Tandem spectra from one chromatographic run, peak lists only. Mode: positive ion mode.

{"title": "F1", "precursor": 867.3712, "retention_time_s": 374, "data": [[437.191, 10], [453.166, 100], [454.171, 32], [455.168, 9]]}

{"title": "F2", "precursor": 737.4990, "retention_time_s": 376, "data": [[117.074, 11], [132.082, 11], [147.081, 10], [197.124, 10], [218.118, 11], [278.157, 10], [281.009, 11], [289.938, 12], [319.328, 11], [351.266, 14], [359.201, 16], [365.239, 10], [373.226, 11], [386.726, 13], [437.198, 16], [477.161, 11], [554.296, 11], [617.058, 11], [647.390, 13], [668.001, 11], [734.859, 11], [737.495, 100]]}

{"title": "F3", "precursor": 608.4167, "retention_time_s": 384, "data": [[93.068, 13], [131.035, 14], [135.112, 13], [175.155, 13], [195.169, 11], [217.147, 12], [219.140, 11], [221.152, 12], [276.217, 12], [339.268, 29], [340.270, 16], [357.278, 100], [358.280, 45], [358.326, 12], [359.194, 13], [359.295, 15], [412.779, 12], [421.278, 18], [431.248, 12], [449.260, 15], [509.080, 13], [590.411, 12]]}

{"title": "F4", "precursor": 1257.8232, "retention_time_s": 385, "data": [[473.241, 100], [473.349, 5], [474.243, 38], [475.239, 47], [475.339, 5], [476.241, 11], [829.550, 6], [830.562, 5], [865.531, 35], [865.645, 4], [866.531, 17], [867.528, 21], [868.537, 4]]}

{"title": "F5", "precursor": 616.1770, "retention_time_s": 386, "data": [[80.949, 11], [149.099, 10], [155.011, 10], [179.103, 12], [195.139, 13], [204.129, 11], [211.095, 11], [223.129, 13], [235.097, 12], [279.156, 11], [335.216, 11], [339.256, 11], [357.291, 10], [418.282, 10], [452.246, 10], [507.226, 11], [523.293, 13], [527.208, 11], [556.331, 11], [557.164, 17], [558.164, 11], [616.175, 100]]}

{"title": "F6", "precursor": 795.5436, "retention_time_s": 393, "data": [[130.061, 11], [181.063, 11], [185.079, 12], [208.128, 12], [213.162, 10], [221.017, 13], [347.200, 11], [425.202, 12], [427.197, 11], [427.316, 11], [468.195, 10], [473.196, 20], [478.333, 12], [511.939, 13], [513.172, 14], [519.224, 12], [523.254, 12], [543.336, 10], [561.176, 11], [594.124, 11], [713.040, 12], [795.544, 100]]}

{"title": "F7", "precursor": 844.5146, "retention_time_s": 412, "data": [[86.095, 12], [104.106, 19], [104.121, 18], [176.138, 15], [184.070, 27], [233.174, 12], [293.198, 12], [433.224, 13], [435.068, 13], [459.259, 19], [468.242, 11], [479.195, 16], [497.328, 13], [518.317, 100], [519.321, 52], [521.241, 12], [521.330, 14], [537.394, 12], [538.414, 14], [544.314, 13], [549.209, 12], [782.512, 12]]}

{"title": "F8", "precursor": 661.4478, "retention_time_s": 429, "data": [[120.957, 10], [146.983, 11], [147.077, 11], [154.136, 11], [165.997, 11], [244.862, 11], [280.134, 11], [303.097, 12], [315.197, 11], [343.222, 22], [363.302, 12], [364.227, 11], [366.252, 11], [380.855, 11], [433.817, 16], [435.761, 13], [439.374, 11], [440.850, 13], [491.304, 11], [501.312, 12], [617.182, 14], [661.447, 100]]}

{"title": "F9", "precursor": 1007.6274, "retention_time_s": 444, "data": [[223.759, 4], [341.303, 35], [342.309, 9], [421.270, 7], [464.315, 18], [465.313, 9], [482.323, 100], [483.328, 21], [484.326, 5], [504.299, 6], [526.308, 15], [527.289, 6]]}

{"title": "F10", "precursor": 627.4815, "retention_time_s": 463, "data": [[323.256, 24], [323.318, 5], [324.257, 6], [325.161, 4], [325.235, 100], [326.239, 16], [565.294, 4]]}

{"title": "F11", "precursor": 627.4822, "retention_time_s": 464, "data": [[90.974, 14], [165.140, 14], [169.100, 13], [189.040, 12], [283.113, 12], [305.215, 15], [321.245, 14], [323.258, 64], [324.259, 17], [325.091, 11], [325.235, 100], [326.238, 33], [327.236, 23], [329.168, 11], [335.179, 12], [342.269, 13], [350.266, 12], [369.776, 13], [437.256, 13], [446.415, 14], [488.172, 12], [575.349, 11]]}

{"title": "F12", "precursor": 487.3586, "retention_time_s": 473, "data": [[81.888, 7], [99.023, 13], [111.123, 8], [125.095, 9], [127.014, 7], [160.108, 8], [165.094, 9], [177.086, 12], [193.101, 8], [221.079, 9], [225.075, 7], [231.103, 8], [278.167, 7], [293.178, 8], [327.248, 13], [345.176, 8], [348.233, 9], [351.251, 8], [380.183, 11], [467.304, 8], [485.320, 14], [487.359, 100]]}

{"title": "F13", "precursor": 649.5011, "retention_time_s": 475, "data": [[97.023, 6], [119.094, 7], [134.020, 6], [142.950, 7], [213.040, 6], [279.768, 7], [287.171, 7], [293.186, 6], [307.819, 7], [312.260, 7], [319.185, 12], [319.222, 14], [320.236, 8], [321.177, 10], [321.241, 100], [322.246, 20], [323.221, 11], [339.256, 7], [347.174, 7], [351.251, 12], [352.315, 7], [619.502, 6]]}

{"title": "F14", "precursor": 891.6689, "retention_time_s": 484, "data": [[401.266, 4], [515.264, 5], [537.395, 100], [538.397, 32], [539.395, 12], [540.403, 8]]}

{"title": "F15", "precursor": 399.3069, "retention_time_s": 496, "data": [[64.906, 14], [91.052, 10], [95.085, 13], [107.084, 11], [109.101, 12], [118.090, 13], [119.092, 13], [135.119, 11], [148.122, 21], [169.149, 12], [187.148, 12], [201.164, 13], [205.199, 12], [229.113, 14], [231.215, 10], [275.221, 12], [289.142, 11], [294.248, 10], [296.295, 11], [361.300, 14], [397.267, 12], [399.310, 100]]}

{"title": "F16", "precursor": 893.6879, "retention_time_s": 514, "data": [[379.284, 7], [537.394, 100], [538.399, 49], [539.397, 11]]}

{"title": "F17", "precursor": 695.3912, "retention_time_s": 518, "data": [[184.072, 23], [195.048, 25], [195.070, 27], [201.002, 38], [267.087, 24], [273.072, 22], [275.100, 25], [301.145, 22], [335.254, 38], [335.293, 24], [337.166, 100], [337.236, 34], [337.270, 87], [338.173, 52], [338.275, 33], [339.164, 98], [340.166, 34], [379.286, 67], [380.285, 27], [381.309, 25], [691.577, 22], [695.390, 91]]}

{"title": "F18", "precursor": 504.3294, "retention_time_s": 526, "data": [[122.094, 11], [127.072, 11], [164.148, 13], [177.092, 12], [181.118, 19], [182.127, 11], [195.120, 14], [197.080, 22], [236.124, 26], [243.206, 11], [276.117, 13], [282.865, 12], [331.194, 12], [346.085, 14], [353.211, 12], [392.207, 14], [392.282, 14], [394.205, 20], [444.299, 15], [445.310, 12], [457.277, 13], [504.325, 100]]}

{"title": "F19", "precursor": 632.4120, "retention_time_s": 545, "data": [[111.044, 11], [207.094, 9], [251.093, 26], [282.276, 10], [304.115, 10], [307.038, 9], [327.231, 9], [337.285, 10], [348.135, 17], [460.262, 28], [483.068, 10], [491.326, 9], [518.282, 9], [518.372, 10], [520.294, 12], [572.389, 67], [573.393, 19], [575.354, 14], [629.406, 11], [630.396, 13], [630.589, 9], [632.413, 100]]}

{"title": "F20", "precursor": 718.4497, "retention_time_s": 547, "data": [[133.087, 15], [181.045, 17], [184.074, 71], [207.077, 19], [244.166, 22], [308.289, 15], [337.179, 15], [341.152, 16], [345.221, 16], [352.169, 25], [381.289, 17], [393.330, 17], [434.175, 15], [538.417, 16], [546.300, 26], [598.408, 20], [604.337, 20], [607.332, 16], [659.443, 18], [661.386, 18], [715.411, 16], [718.449, 100]]}

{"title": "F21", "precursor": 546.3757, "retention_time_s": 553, "data": [[55.899, 15], [81.071, 13], [141.095, 14], [164.918, 13], [176.123, 14], [205.199, 11], [213.096, 12], [216.142, 11], [243.040, 13], [278.795, 15], [309.352, 12], [322.163, 23], [355.217, 15], [370.277, 12], [378.225, 24], [416.244, 24], [433.240, 13], [434.255, 50], [461.317, 12], [490.366, 14], [544.364, 27], [546.377, 100]]}

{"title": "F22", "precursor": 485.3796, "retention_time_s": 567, "data": [[97.065, 10], [117.096, 14], [133.087, 10], [136.087, 14], [147.057, 10], [149.096, 10], [151.081, 11], [191.175, 9], [191.239, 10], [194.945, 13], [243.234, 59], [243.262, 13], [244.231, 33], [341.306, 9], [348.201, 13], [371.165, 11], [411.170, 12], [423.364, 9], [443.295, 15], [445.308, 10], [460.370, 12], [485.381, 100]]}

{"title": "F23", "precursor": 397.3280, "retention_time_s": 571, "data": [[81.067, 11], [95.087, 10], [116.980, 14], [123.115, 8], [125.077, 11], [142.976, 9], [160.993, 10], [162.051, 8], [164.928, 9], [168.070, 9], [181.085, 10], [229.066, 8], [243.195, 10], [245.161, 8], [296.301, 15], [319.215, 10], [363.321, 12], [377.348, 9], [382.121, 11], [395.197, 12], [395.233, 10], [397.329, 100]]}

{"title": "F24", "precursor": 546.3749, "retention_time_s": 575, "data": [[87.046, 11], [137.059, 13], [165.055, 9], [169.082, 9], [183.064, 36], [185.079, 21], [186.081, 10], [211.132, 9], [227.091, 9], [329.168, 10], [376.191, 10], [395.426, 10], [432.232, 13], [434.250, 27], [435.254, 13], [436.266, 9], [490.307, 17], [527.390, 9], [543.429, 9], [544.364, 20], [544.416, 18], [546.376, 100]]}

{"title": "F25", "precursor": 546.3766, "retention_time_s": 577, "data": [[99.074, 13], [137.060, 28], [165.054, 13], [183.063, 43], [190.121, 13], [199.139, 16], [201.074, 16], [211.144, 13], [311.134, 15], [339.212, 12], [343.414, 16], [377.193, 18], [427.242, 19], [432.228, 21], [434.254, 30], [437.212, 19], [452.767, 12], [482.457, 14], [489.312, 12], [499.183, 15], [544.360, 18], [546.378, 100]]}

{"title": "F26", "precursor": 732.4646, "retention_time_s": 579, "data": [[174.123, 11], [184.071, 26], [184.887, 10], [196.865, 10], [272.264, 11], [306.171, 15], [307.173, 15], [348.014, 11], [431.335, 12], [442.269, 13], [467.218, 10], [515.145, 14], [589.388, 12], [633.137, 12], [661.472, 16], [672.444, 22], [673.444, 11], [673.520, 10], [729.501, 13], [729.980, 16], [730.453, 14], [732.468, 100]]}

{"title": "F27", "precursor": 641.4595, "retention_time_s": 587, "data": [[160.133, 19], [190.157, 33], [216.138, 32], [234.150, 24], [244.133, 21], [252.154, 19], [262.145, 53], [280.155, 58], [281.156, 28], [298.166, 75], [299.159, 25], [360.149, 29], [375.239, 17], [477.318, 100], [478.320, 28], [532.283, 29], [579.414, 36], [584.382, 18], [586.406, 35], [637.888, 17], [639.403, 29], [639.440, 27]]}

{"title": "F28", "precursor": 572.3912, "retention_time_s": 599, "data": [[176.067, 10], [176.131, 11], [177.091, 10], [180.161, 11], [191.112, 13], [197.083, 10], [202.121, 17], [217.075, 11], [225.106, 10], [244.172, 11], [248.129, 24], [250.150, 11], [266.142, 28], [309.205, 11], [348.140, 10], [351.201, 12], [400.245, 20], [401.261, 11], [460.266, 39], [470.314, 11], [512.376, 22], [572.392, 100]]}

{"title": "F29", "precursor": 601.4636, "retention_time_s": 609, "data": [[123.917, 6], [151.076, 6], [178.993, 7], [197.077, 6], [218.165, 7], [225.069, 7], [265.138, 6], [268.818, 7], [341.298, 6], [343.118, 8], [371.180, 6], [378.151, 7], [384.256, 6], [403.319, 6], [421.258, 9], [445.091, 6], [479.148, 6], [589.026, 9], [599.362, 6], [599.457, 9], [599.537, 6], [601.463, 100]]}

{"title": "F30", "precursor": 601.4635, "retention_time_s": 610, "data": [[110.107, 8], [113.095, 8], [173.096, 6], [179.000, 7], [180.011, 7], [184.873, 8], [189.059, 6], [227.111, 6], [227.132, 6], [227.173, 7], [258.154, 6], [270.130, 6], [303.024, 6], [361.207, 7], [367.210, 6], [381.921, 6], [429.294, 6], [433.087, 7], [532.065, 8], [555.440, 7], [599.492, 6], [601.464, 100]]}

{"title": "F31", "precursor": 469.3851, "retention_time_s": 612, "data": [[80.947, 3], [95.079, 4], [109.102, 3], [125.072, 3], [175.037, 3], [184.978, 4], [211.054, 3], [211.155, 3], [217.071, 3], [232.210, 4], [233.147, 3], [250.102, 3], [267.119, 3], [297.081, 3], [298.793, 3], [300.882, 4], [301.051, 4], [308.020, 3], [315.383, 4], [335.862, 3], [384.275, 3], [469.385, 100]]}

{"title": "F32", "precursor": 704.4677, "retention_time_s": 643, "data": [[99.094, 12], [117.089, 16], [164.920, 14], [185.084, 15], [200.121, 17], [206.136, 18], [222.880, 12], [226.949, 12], [272.205, 12], [290.136, 16], [297.194, 12], [340.351, 12], [411.274, 14], [411.399, 11], [452.994, 12], [599.246, 12], [663.454, 16], [701.508, 100], [702.288, 13], [702.441, 19], [702.514, 42], [704.469, 22]]}

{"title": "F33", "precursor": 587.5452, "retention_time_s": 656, "data": [[111.049, 9], [112.884, 7], [148.938, 7], [204.981, 7], [219.058, 9], [226.957, 7], [227.199, 7], [230.990, 8], [233.964, 8], [242.840, 6], [244.845, 7], [264.855, 7], [281.248, 7], [317.096, 7], [357.146, 6], [419.252, 8], [419.383, 7], [471.315, 8], [498.021, 8], [585.402, 8], [585.497, 10], [587.543, 100]]}

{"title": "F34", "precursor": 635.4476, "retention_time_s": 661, "data": [[87.057, 20], [135.004, 14], [181.082, 13], [192.028, 13], [194.130, 16], [233.910, 13], [240.237, 14], [262.958, 13], [277.068, 14], [277.180, 13], [282.987, 17], [311.042, 15], [409.164, 15], [421.231, 15], [431.080, 15], [468.310, 14], [471.417, 13], [484.415, 16], [523.331, 19], [632.398, 15], [633.440, 57], [635.448, 100]]}

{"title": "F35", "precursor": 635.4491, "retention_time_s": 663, "data": [[87.040, 13], [132.103, 12], [273.062, 13], [278.211, 12], [282.307, 11], [300.793, 10], [301.186, 15], [328.854, 10], [411.093, 12], [427.279, 11], [471.098, 11], [482.537, 11], [523.329, 15], [523.449, 11], [524.316, 18], [574.438, 11], [632.412, 16], [633.138, 15], [633.258, 12], [633.437, 32], [633.509, 19], [635.447, 100]]}

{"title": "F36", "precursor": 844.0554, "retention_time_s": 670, "data": [[87.041, 100], [88.046, 29], [174.121, 23], [200.122, 24], [203.130, 32], [206.151, 26], [229.141, 41], [229.171, 27], [258.158, 53], [288.689, 23], [293.198, 25], [301.915, 26], [396.981, 28], [403.771, 25], [487.324, 24], [517.855, 25], [546.371, 23], [841.081, 69], [841.501, 34], [841.570, 46], [842.091, 29], [844.062, 70]]}

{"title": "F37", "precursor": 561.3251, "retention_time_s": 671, "data": [[90.978, 15], [99.078, 14], [109.067, 16], [135.117, 16], [183.137, 13], [243.278, 17], [282.273, 40], [289.250, 15], [299.311, 15], [302.869, 15], [320.264, 17], [335.175, 14], [337.987, 15], [366.290, 19], [383.252, 14], [482.453, 14], [515.312, 22], [523.395, 15], [558.384, 14], [559.374, 96], [559.516, 84], [561.327, 100]]}

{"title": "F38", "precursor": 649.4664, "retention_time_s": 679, "data": [[167.080, 11], [177.015, 11], [196.135, 9], [211.061, 13], [213.073, 15], [229.069, 10], [237.969, 9], [251.016, 9], [286.152, 9], [294.197, 10], [315.195, 11], [339.253, 10], [355.224, 10], [392.228, 9], [425.203, 11], [535.331, 15], [537.346, 11], [538.342, 13], [567.282, 10], [646.397, 10], [647.447, 45], [649.462, 100]]}

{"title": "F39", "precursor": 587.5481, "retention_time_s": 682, "data": [[90.976, 18], [134.999, 12], [175.814, 15], [178.972, 18], [203.131, 12], [210.178, 14], [233.910, 13], [253.127, 17], [275.162, 12], [284.908, 14], [326.889, 12], [365.089, 17], [409.266, 12], [418.836, 14], [419.218, 12], [449.246, 15], [484.021, 14], [541.387, 13], [548.399, 14], [585.374, 14], [585.521, 12], [587.544, 100]]}

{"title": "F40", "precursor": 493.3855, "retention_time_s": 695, "data": [[90.980, 17], [151.876, 13], [167.023, 13], [199.813, 14], [207.879, 13], [223.032, 16], [227.021, 18], [232.942, 14], [267.156, 13], [269.127, 17], [271.141, 13], [273.756, 13], [273.789, 14], [295.149, 13], [337.045, 13], [343.252, 13], [381.260, 51], [382.262, 14], [469.366, 15], [490.309, 19], [491.251, 15], [493.387, 100]]}

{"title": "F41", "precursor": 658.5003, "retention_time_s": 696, "data": [[80.943, 9], [162.046, 9], [200.856, 11], [216.921, 9], [225.073, 22], [244.087, 9], [255.113, 10], [255.154, 9], [277.041, 10], [331.147, 9], [369.339, 10], [371.148, 11], [453.171, 9], [481.291, 11], [491.003, 10], [521.240, 9], [546.373, 11], [547.374, 14], [642.434, 9], [655.481, 11], [656.483, 43], [658.499, 100]]}

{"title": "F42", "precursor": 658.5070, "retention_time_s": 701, "data": [[101.060, 8], [158.964, 8], [184.977, 9], [193.147, 9], [208.063, 9], [225.076, 13], [226.952, 9], [254.985, 10], [287.166, 8], [293.173, 8], [311.297, 9], [317.961, 9], [345.230, 11], [371.125, 8], [371.161, 9], [417.254, 8], [488.092, 9], [546.380, 23], [547.409, 10], [549.143, 9], [656.494, 13], [658.505, 100]]}

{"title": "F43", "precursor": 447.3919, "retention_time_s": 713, "data": [[85.100, 13], [100.100, 16], [107.967, 13], [120.003, 14], [146.999, 19], [149.995, 14], [175.958, 13], [184.986, 14], [197.037, 14], [197.113, 13], [231.103, 14], [278.197, 29], [298.202, 19], [299.146, 14], [303.145, 16], [349.153, 17], [389.226, 15], [399.281, 15], [405.322, 14], [409.309, 16], [445.238, 100], [445.394, 20]]}

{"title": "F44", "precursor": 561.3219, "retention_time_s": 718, "data": [[162.839, 14], [162.996, 11], [176.059, 12], [177.015, 13], [185.154, 11], [200.947, 14], [250.153, 12], [264.266, 13], [266.282, 13], [355.163, 11], [392.380, 11], [399.225, 21], [423.277, 12], [428.191, 11], [434.312, 11], [513.456, 13], [536.186, 11], [559.020, 13], [559.300, 13], [559.388, 59], [559.516, 49], [561.319, 100]]}

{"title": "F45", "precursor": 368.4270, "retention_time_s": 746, "data": [[97.100, 5], [106.971, 5], [133.104, 5], [166.988, 6], [168.794, 6], [177.014, 4], [183.192, 6], [184.162, 6], [191.141, 5], [205.899, 6], [217.027, 5], [224.746, 5], [256.731, 5], [282.106, 6], [301.137, 5], [309.137, 5], [324.333, 24], [325.331, 13], [349.318, 7], [363.941, 6], [366.255, 5], [368.428, 100]]}

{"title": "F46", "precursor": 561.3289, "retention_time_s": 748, "data": [[90.982, 23], [175.085, 16], [176.063, 16], [184.884, 15], [200.975, 15], [235.196, 14], [282.078, 14], [282.994, 15], [290.026, 19], [318.173, 15], [330.856, 16], [343.223, 16], [359.170, 15], [457.254, 16], [458.279, 25], [515.270, 15], [515.321, 21], [515.360, 15], [559.387, 40], [559.472, 15], [559.515, 66], [561.324, 100]]}

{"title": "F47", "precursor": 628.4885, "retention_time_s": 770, "data": [[93.078, 6], [120.090, 7], [137.091, 6], [147.120, 8], [158.969, 7], [163.003, 8], [203.026, 9], [232.893, 7], [273.102, 8], [315.197, 10], [323.184, 11], [326.002, 7], [426.835, 8], [433.258, 8], [447.205, 7], [496.898, 7], [560.501, 100], [561.505, 50], [561.566, 7], [562.508, 12], [603.390, 7], [625.548, 9]]}

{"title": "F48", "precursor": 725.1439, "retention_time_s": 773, "data": [[81.032, 22], [87.045, 19], [157.103, 16], [200.119, 34], [201.125, 25], [215.147, 19], [229.141, 17], [244.160, 19], [261.175, 21], [297.281, 19], [302.717, 22], [345.221, 20], [365.883, 17], [384.954, 17], [412.946, 17], [481.815, 20], [539.344, 17], [585.857, 20], [685.421, 100], [686.479, 17], [687.429, 26], [721.471, 24]]}

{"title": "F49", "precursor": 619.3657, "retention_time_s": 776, "data": [[104.002, 12], [132.105, 12], [135.005, 15], [166.092, 17], [192.031, 12], [290.082, 12], [316.037, 14], [335.088, 13], [335.190, 12], [343.211, 13], [489.104, 14], [496.526, 12], [508.248, 13], [547.352, 12], [560.522, 12], [561.346, 25], [561.504, 18], [562.576, 15], [573.354, 16], [580.994, 14], [617.411, 16], [619.361, 100]]}

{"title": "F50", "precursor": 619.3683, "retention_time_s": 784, "data": [[107.963, 12], [148.939, 13], [173.083, 15], [181.088, 14], [183.064, 12], [203.089, 13], [208.946, 15], [248.205, 12], [254.283, 16], [290.953, 12], [323.005, 13], [325.170, 13], [402.873, 12], [413.196, 12], [475.284, 14], [481.235, 12], [573.371, 13], [577.329, 14], [592.589, 17], [617.453, 20], [617.498, 16], [619.368, 100]]}

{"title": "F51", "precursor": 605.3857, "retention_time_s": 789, "data": [[89.004, 5], [124.089, 6], [185.079, 7], [213.011, 6], [231.136, 7], [239.005, 5], [242.280, 5], [333.190, 4], [400.915, 5], [424.378, 4], [435.258, 4], [466.535, 5], [513.369, 4], [533.717, 6], [537.199, 5], [537.391, 100], [538.397, 23], [539.404, 6], [557.395, 7], [603.398, 18], [603.555, 5], [605.387, 5]]}

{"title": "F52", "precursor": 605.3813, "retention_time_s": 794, "data": [[90.057, 12], [144.073, 12], [200.949, 14], [206.896, 10], [218.921, 10], [224.989, 11], [285.009, 11], [333.822, 10], [334.905, 10], [357.836, 10], [365.658, 14], [379.823, 10], [439.131, 11], [446.300, 12], [450.970, 10], [467.304, 15], [535.275, 11], [537.394, 100], [537.458, 13], [538.397, 65], [599.956, 12], [603.402, 16]]}

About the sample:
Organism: Mus musculus
MS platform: maXis
Sample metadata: sex: female; extract: ethanol-water (9:1); method: extraction ethanol-water (9:1); C18 positive ESI; genotype: specific pathogen free; health: healthy
Title: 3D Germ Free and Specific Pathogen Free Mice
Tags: mouse
Repository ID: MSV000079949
